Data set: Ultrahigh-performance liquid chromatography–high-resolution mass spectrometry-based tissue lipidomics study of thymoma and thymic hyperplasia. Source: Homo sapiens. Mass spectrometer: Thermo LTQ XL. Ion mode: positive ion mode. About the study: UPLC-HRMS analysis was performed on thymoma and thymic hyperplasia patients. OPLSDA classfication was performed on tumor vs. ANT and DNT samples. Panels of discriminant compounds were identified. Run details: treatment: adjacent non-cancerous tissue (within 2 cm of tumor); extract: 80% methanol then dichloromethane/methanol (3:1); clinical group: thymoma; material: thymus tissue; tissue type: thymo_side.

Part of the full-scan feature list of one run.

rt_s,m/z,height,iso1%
7,121.122,8.4e4,-
10,102.127,5.3e5,-
12,102.127,5.9e5,-
15,102.127,5.9e5,-
16,177.034,1.2e5,-
16,132.102,9.7e4,-
22,118.086,1.0e5,-
23,102.127,6.6e5,-
23,177.034,1.1e5,-
23,121.122,1.1e5,4
24,174.160,9.6e4,-
25,338.342,1.1e5,15
26,385.351,4.8e5,7
27,102.127,6.0e5,-
28,118.086,2.6e5,8
28,132.102,1.9e5,-
29,241.204,1.1e5,22
30,388.255,9.0e5,6
30,358.202,7.6e5,17
30,102.128,6.3e5,-
30,432.281,5.4e5,2
30,204.124,3.1e5,4
30,476.307,2.4e5,9
30,114.066,2.0e5,-
30,137.046,1.7e5,-
30,520.332,8.9e4,15
30,150.113,8.8e4,-
31,104.107,5.9e6,4
31,344.229,1.1e6,10
31,300.203,8.1e5,9
31,118.086,7.7e5,3
31,244.145,6.6e5,9
31,235.181,5.9e5,11
31,162.113,5.3e5,3
31,305.158,4.2e5,7
31,256.176,4.0e5,4
31,261.132,3.7e5,4
31,349.184,2.7e5,4
31,130.159,2.3e5,-
31,116.070,2.2e5,-
31,217.105,2.2e5,-
31,406.330,2.0e5,4
31,239.150,1.9e5,4
31,195.123,1.8e5,-
31,132.077,1.5e5,-
31,212.150,1.0e5,-
31,139.050,8.7e4,-
31,393.210,8.3e4,-
31,292.181,7.9e4,-
31,166.087,7.3e4,-
31,275.212,5.4e4,-
32,218.212,1.1e6,8
32,132.102,3.7e5,-
32,262.239,2.9e5,5
32,321.132,1.7e5,-
32,422.303,5.5e4,-
33,246.244,8.3e5,7
33,425.137,6.6e5,9
33,365.158,2.6e5,-
33,290.270,2.2e5,9
33,409.183,1.6e5,6
33,479.358,1.4e5,19
33,277.106,1.2e5,-
33,409.162,1.0e5,-
33,505.409,5.8e4,23
34,449.350,1.0e6,13
34,437.194,8.3e5,15
34,398.242,4.0e5,11
34,518.311,2.2e5,22
34,658.348,2.0e5,27
34,839.339,1.4e5,43
34,387.181,1.2e5,14
34,773.491,8.3e4,33
34,216.160,4.9e4,-
35,453.168,4.1e6,24
35,404.208,1.3e6,17
35,414.216,5.4e5,-
35,393.301,1.0e5,13
35,477.379,9.6e4,29
35,228.196,9.5e4,-
35,789.465,8.3e4,44
35,867.375,1.6e6,30
35,376.260,7.6e5,5
35,318.295,7.5e4,-
35,318.308,6.0e4,-
35,377.262,5.7e4,-
36,393.287,2.1e7,24
36,432.239,2.0e7,27
36,460.270,5.3e6,-
36,421.318,4.2e6,22
36,768.541,2.3e6,28
36,192.139,1.2e5,-
36,796.568,1.0e5,44
36,851.395,7.5e4,62
36,283.742,6.8e4,-
36,1143.789,6.3e4,91
36,198.149,6.0e4,-
37,274.275,2.6e7,17
37,318.301,6.8e6,19
37,415.212,3.8e6,24
37,688.480,1.7e6,24
37,362.327,1.5e6,13
37,846.442,3.1e5,44
37,406.352,7.0e4,23
38,649.527,8.3e5,23
38,230.176,2.9e5,6
38,644.451,1.5e5,36
38,393.309,6.6e4,-
38,432.266,6.6e4,27
38,605.498,6.3e4,51
38,393.267,5.3e4,-
38,693.552,5.1e4,45
38,732.502,4.9e4,74
39,461.273,1.4e6,7
39,230.248,6.7e5,6
39,274.267,2.0e5,11
39,274.283,1.7e5,18
39,316.285,1.4e5,12
39,432.227,1.3e5,34
39,198.147,5.3e4,-
40,288.290,2.6e5,11
40,286.311,1.8e5,11
40,186.222,1.2e5,-
40,199.133,6.2e4,-
40,274.293,5.2e4,-
41,397.269,1.8e5,12
42,368.301,3.9e5,12
42,213.149,1.7e5,8
42,412.327,1.1e5,19
42,456.352,7.5e4,24
42,345.204,5.3e4,-
43,324.275,1.9e6,16
43,306.264,1.3e6,12
43,290.285,1.1e6,19
43,280.249,9.1e5,13
43,272.259,4.6e5,7
43,307.248,2.3e5,10
43,256.264,1.0e5,-
43,302.306,2.4e6,18
43,346.332,7.5e5,14
43,263.222,2.2e5,7
43,236.223,2.0e5,5
43,219.196,1.1e5,7
43,390.358,9.2e4,-
45,378.322,1.1e6,17
45,279.160,7.2e5,14
45,296.259,2.4e5,11
45,532.384,1.4e5,21
45,358.980,1.2e5,5
45,205.086,5.0e4,-
46,488.358,4.7e5,14
46,214.253,2.3e5,5
46,316.321,1.5e5,15
46,172.116,1.3e5,-
46,304.300,1.2e5,13
47,400.306,9.5e5,17
47,444.333,8.3e5,19
47,440.358,1.2e5,12
47,484.383,8.5e4,17
47,428.337,5.4e4,16
47,324.217,5.0e4,-
48,352.307,9.0e5,16
48,356.280,5.8e5,14
48,450.379,5.1e5,13
48,396.332,2.1e5,11
48,232.173,7.4e4,-
48,321.149,7.1e4,-
48,384.312,6.2e4,15
49,308.280,1.3e6,14
49,318.316,4.1e5,15
49,336.311,2.3e5,10
49,291.254,2.0e5,10
49,298.275,1.1e5,13
49,228.269,6.4e4,-
49,335.279,5.3e4,-
50,374.364,5.0e5,13
50,264.254,2.4e5,8
50,342.373,1.4e5,13
50,522.436,1.2e5,18
50,247.227,1.1e5,11
50,284.332,6.3e4,11
51,330.337,1.7e6,19
51,400.379,2.8e5,10
51,316.310,1.6e5,31
52,356.353,1.1e6,19
52,548.301,2.9e5,23
52,550.446,2.1e5,22
52,576.331,7.2e4,26
53,502.316,1.3e5,18
53,480.157,1.3e5,16
53,530.347,1.0e5,17
53,463.129,5.0e4,18
54,384.348,2.0e6,25
54,242.285,1.9e6,16
54,102.127,5.6e5,-
54,625.623,7.6e4,32
55,429.406,8.7e5,23
55,260.238,3.8e5,16
56,102.127,5.7e5,-
56,352.321,2.2e5,15
56,380.337,5.9e4,-
56,397.378,5.1e4,18
57,534.451,1.5e5,21
57,232.206,1.2e5,8
57,268.300,1.0e5,9
58,102.127,5.1e5,-
58,121.122,1.9e5,4
58,490.458,9.2e4,16
58,256.300,2.5e5,12
58,402.394,1.3e5,10
58,312.363,1.2e5,11
58,284.295,7.3e4,13
59,326.378,1.2e5,12
59,338.342,1.1e5,14
60,358.368,1.1e6,23
60,559.520,4.8e5,30
61,280.264,1.2e6,18
61,102.127,4.8e5,-
61,297.291,1.7e5,14
61,554.176,8.2e4,23
62,354.337,1.2e5,12
62,172.116,1.1e5,-
62,377.212,6.3e4,13
64,102.127,5.4e5,5
64,284.332,2.8e5,16
64,121.122,1.6e5,-
66,431.384,5.1e4,14
67,270.316,2.6e6,20
67,561.535,5.4e4,31
68,537.536,3.1e5,20
68,256.264,2.0e5,12
68,356.389,6.0e4,17
69,228.196,3.2e5,-
70,304.261,1.6e5,11
70,619.613,7.9e4,35
71,298.347,2.8e5,21
72,563.552,3.1e6,40
72,282.280,3.0e6,19
72,299.306,4.3e5,17
72,260.238,1.5e5,9
72,189.102,1.3e5,6
72,408.308,1.1e5,-
72,366.231,5.4e4,15
73,406.330,4.3e5,16
73,244.191,2.2e5,8
74,284.295,6.5e4,13
75,565.404,3.0e5,32
76,546.436,6.5e4,22
79,102.127,3.9e5,-
80,316.309,7.6e4,30
81,558.437,1.1e6,41
81,408.384,1.2e5,12
82,177.034,1.1e5,-
85,102.127,5.4e5,-
85,298.311,3.0e5,17
85,167.013,1.0e5,-
87,102.127,5.4e5,-
88,177.034,1.2e5,-
88,174.160,8.6e4,-
89,102.127,5.8e5,-
90,102.127,5.6e5,-
92,167.013,1.2e5,-
93,118.086,9.2e4,-
96,186.044,1.1e5,-
96,567.582,8.4e4,24
97,284.295,2.2e5,15
98,310.311,3.6e5,20
98,593.598,2.4e5,33
98,121.122,1.0e5,-
99,619.614,2.6e5,36
99,167.013,1.2e5,-
102,186.044,1.1e5,-
102,121.122,9.9e4,-
103,456.441,1.2e5,14
104,102.127,5.1e5,-
108,167.013,1.3e5,-
108,326.342,7.8e4,11
110,102.127,5.5e5,-
110,312.326,1.2e5,13
112,177.034,1.2e5,-
115,118.086,1.0e5,-
116,167.013,1.3e5,-
117,102.127,5.9e5,-
117,121.122,8.9e4,-
122,518.375,5.8e4,17
124,186.044,1.2e5,-
124,538.144,9.1e4,27
125,167.013,1.4e5,3
127,102.127,6.0e5,-
129,177.034,1.3e5,-
129,171.149,7.2e4,-
135,132.102,9.0e4,-
138,102.127,5.9e5,-
138,326.342,2.0e5,17
138,167.013,1.4e5,-
138,186.044,1.2e5,-
138,184.073,6.1e4,-
138,123.055,5.4e4,-
140,121.122,8.7e4,-
144,118.086,1.0e5,-
144,132.102,9.2e4,-
146,125.986,5.3e4,-
148,102.127,5.6e5,-
149,121.122,7.8e4,-
150,102.127,5.8e5,-
151,118.086,1.1e5,-
152,102.127,5.9e5,-
158,355.368,5.1e4,12
159,675.678,8.1e5,47
159,338.342,5.8e5,20
159,102.127,5.0e5,-
160,484.472,6.3e4,18
161,102.127,4.8e5,-
161,132.102,9.4e4,-
163,121.122,1.0e5,-
164,102.127,5.7e5,-
166,102.127,5.5e5,-
169,118.086,1.0e5,-
169,121.122,9.0e4,-
170,102.127,5.9e5,-
175,102.127,5.8e5,-
175,177.034,1.2e5,-
175,118.086,9.7e4,-
175,132.102,9.3e4,-
180,102.127,5.6e5,-
182,102.127,5.6e5,-
182,340.358,7.3e4,17
184,102.127,5.9e5,-
187,118.086,1.1e5,-
189,186.044,1.0e5,-
190,102.127,6.1e5,-
190,132.102,9.0e4,-
191,167.013,1.4e5,-
191,174.160,9.4e4,-
193,118.086,1.0e5,-
195,121.122,8.8e4,-
195,132.102,8.6e4,-
197,177.034,1.3e5,-
198,121.122,1.0e5,-
202,102.127,5.5e5,-
204,102.127,5.6e5,-
205,118.086,1.0e5,-
206,177.034,1.2e5,-
213,177.034,1.2e5,-
216,118.086,1.1e5,-
219,177.034,1.2e5,-
219,167.013,1.2e5,-
220,102.127,6.1e5,-
220,670.468,1.4e5,25
220,698.500,1.4e5,28
222,102.127,5.8e5,-
224,177.034,1.2e5,-
225,102.127,6.1e5,-
227,167.013,1.1e5,-
227,132.102,9.2e4,-
231,102.127,5.6e5,-
231,429.374,8.1e4,13
232,121.122,1.0e5,-
235,102.127,5.9e5,-
237,476.409,5.8e4,20
237,431.352,5.6e4,15
238,102.127,6.3e5,-
238,118.086,1.0e5,-
243,102.127,6.1e5,-
243,121.122,1.1e5,-
243,174.160,9.1e4,-
246,438.504,3.3e5,26
246,132.102,9.4e4,-
248,177.034,1.2e5,-
249,512.504,1.4e6,34
250,382.405,7.8e4,11
253,102.127,6.5e5,-
256,462.147,1.5e5,17
259,121.122,1.4e5,-
262,102.127,6.2e5,-
265,102.127,6.4e5,-
265,174.160,9.9e4,-
266,118.086,1.0e5,-
270,102.127,6.8e5,-
271,132.102,9.4e4,-
272,118.086,1.1e5,-
281,121.122,1.6e5,-
284,174.160,1.0e5,-
284,452.518,5.3e4,19
285,102.127,6.8e5,-
285,118.086,1.0e5,-
288,102.127,6.4e5,-
288,396.420,7.3e4,13
289,121.122,1.3e5,-
289,701.559,5.9e4,32
291,102.127,6.7e5,-
295,118.086,1.1e5,-
296,102.127,6.6e5,-
301,726.530,5.4e4,44
302,698.500,1.0e5,30
303,369.352,9.4e4,19
303,701.559,7.4e4,27
304,102.127,6.5e5,-
306,730.538,5.0e4,40
307,237.092,1.7e5,-
